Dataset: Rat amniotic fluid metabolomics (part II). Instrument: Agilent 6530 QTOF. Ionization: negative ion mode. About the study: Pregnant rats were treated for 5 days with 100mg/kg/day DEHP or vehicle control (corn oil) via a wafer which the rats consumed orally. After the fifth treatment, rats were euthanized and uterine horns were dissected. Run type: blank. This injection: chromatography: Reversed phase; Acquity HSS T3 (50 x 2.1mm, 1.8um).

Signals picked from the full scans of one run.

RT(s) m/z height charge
127 189.067 2.3e3 -
127 244.999 2.2e3 -
127 174.060 2.0e3 -
127 191.025 1.7e3 -
128 245.002 2.0e3 -
128 295.097 1.5e3 -
128 247.005 1.4e3 -
128 253.070 2.8e3 1
128 141.016 2.6e3 -
129 227.053 5.5e3 -
129 218.988 5.2e3 -
129 190.051 2.4e3 -
129 275.065 2.1e3 -
129 234.986 1.6e3 -
129 191.017 1.4e3 -
130 207.076 5.8e3 -
130 197.067 5.4e3 1
130 373.125 5.1e3 1
130 190.052 2.3e3 -
130 181.036 1.0e4 -
130 183.027 7.6e3 1
130 116.044 4.7e3 -
130 227.997 3.3e3 1
131 293.055 7.7e3 1
131 347.109 4.5e3 -
131 303.081 2.1e3 -
131 257.076 2.0e3 -
132 251.014 1.4e3 -
132 117.054 2.5e3 -
133 384.046 1.5e3 -
133 394.076 2.3e3 1
133 191.021 1.5e3 -
134 172.998 3.8e3 -
135 365.134 2.6e3 -
135 216.980 1.5e3 -
136 253.072 1.7e3 -
137 283.069 2.3e3 -
137 180.972 2.0e3 -
137 140.986 3.0e3 -
138 303.074 1.4e3 -
139 242.944 3.2e3 -
140 164.936 2.7e3 -
140 516.719 2.2e3 2
141 277.061 2.3e3 -
143 185.042 2.3e3 -
144 275.055 3.0e3 -
144 362.017 2.3e3 -
145 59.015 1.7e3 -
145 293.054 2.4e3 -
146 309.109 2.8e3 -
146 295.043 1.5e3 -
147 422.156 2.0e3 1
147 109.030 1.6e3 -
147 261.064 1.5e3 -
147 376.044 1.4e3 -
147 245.114 9.3e3 1
147 293.058 2.6e3 -
147 177.033 2.1e3 -
147 200.048 2.1e3 -
148 425.215 2.0e3 1
148 329.148 1.9e3 1
148 295.038 1.7e3 -
148 351.999 1.5e3 -
148 267.096 1.5e3 -
148 294.030 8.5e3 -
148 413.103 8.5e3 1
148 260.059 6.9e3 1
148 419.119 6.2e3 1
148 131.035 3.9e3 -
148 233.013 3.2e3 -
148 600.163 2.3e3 1
148 290.016 2.0e3 -
148 403.074 1.7e3 1
148 471.068 1.6e3 -
149 564.194 8.1e3 1
149 712.220 7.4e3 1
149 284.010 3.5e3 -
149 481.090 3.1e3 1
149 532.176 2.8e3 1
149 538.194 2.5e3 1
149 429.075 1.8e3 -
149 419.047 1.8e3 -
149 409.091 1.7e3 -
149 344.129 1.6e3 1
149 593.146 1.5e3 1
149 300.046 4.9e3 1
149 445.118 2.4e3 -
149 87.046 1.6e3 -
149 487.104 1.6e3 1
150 276.085 3.4e3 -
150 206.996 2.7e3 -
151 141.016 1.9e3 -
153 317.124 2.2e3 -
153 129.019 1.7e3 -
153 355.038 2.2e3 -
154 285.053 3.4e3 -
155 204.981 4.8e3 -
155 253.043 2.1e3 -
155 275.024 2.0e3 -
155 343.065 2.7e3 -
